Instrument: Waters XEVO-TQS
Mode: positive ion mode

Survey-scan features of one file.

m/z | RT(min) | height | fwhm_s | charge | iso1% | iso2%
388.272 | 2.06 | 2.7e7 | 7 | - | - | -
408.693 | 2.08 | 3.6e7 | 175 | - | - | -
833.074 | 2.08 | 3.0e7 | 99 | - | - | -
833.778 | 2.09 | 2.8e7 | 32 | - | - | -
362.666 | 2.11 | 3.5e7 | 15 | - | - | -
240.330 | 2.17 | 3.1e7 | 8 | - | - | -
240.202 | 2.17 | 2.9e7 | 22 | - | - | -
240.266 | 2.17 | 2.8e7 | 9 | - | - | -
240.394 | 2.17 | 2.7e7 | 7 | - | - | -
240.074 | 2.19 | 2.9e7 | 10 | - | - | -
240.010 | 2.23 | 2.8e7 | 24 | - | - | -
536.141 | 2.28 | 2.8e7 | 18 | - | - | -
536.205 | 2.30 | 2.5e7 | 10 | - | - | -
714.406 | 2.36 | 2.8e7 | 38 | - | - | -
240.330 | 2.36 | 2.5e7 | 7 | - | - | -
832.434 | 2.44 | 3.3e7 | 130 | - | - | -
535.757 | 2.44 | 2.8e7 | 16 | - | - | -
833.138 | 2.49 | 2.7e7 | 10 | - | - | -
536.013 | 2.51 | 3.0e7 | 53 | - | - | -
536.205 | 2.51 | 2.7e7 | 18 | - | - | -
760.299 | 2.51 | 2.6e7 | 43 | - | - | -
240.074 | 2.53 | 2.6e7 | 7 | - | - | -
240.266 | 2.57 | 2.8e7 | 16 | - | - | -
715.366 | 2.57 | 2.8e7 | 14 | - | - | -
694.756 | 2.57 | 2.7e7 | 9 | - | - | -
730.152 | 2.61 | 3.9e7 | 115 | - | - | -
694.692 | 2.68 | 2.8e7 | 24 | - | - | -
831.538 | 2.74 | 2.9e7 | 48 | - | - | -
694.628 | 2.78 | 3.1e7 | 26 | - | - | -
459.775 | 2.91 | 2.8e7 | 33 | - | - | -
240.074 | 2.97 | 2.7e7 | 30 | - | - | -
712.550 | 3.03 | 2.7e7 | 9 | - | - | -
240.138 | 3.07 | 3.1e7 | 87 | - | - | -
833.138 | 3.10 | 2.5e7 | 8 | - | - | -
833.842 | 3.20 | 2.4e7 | 10 | - | - | -
694.628 | 3.22 | 2.8e7 | 32 | - | - | -
535.693 | 3.24 | 2.5e7 | 6 | - | - | -
536.205 | 3.26 | 2.5e7 | 8 | - | - | -
714.406 | 3.28 | 2.8e7 | 33 | - | - | -
831.538 | 3.33 | 2.9e7 | 11 | - | - | -
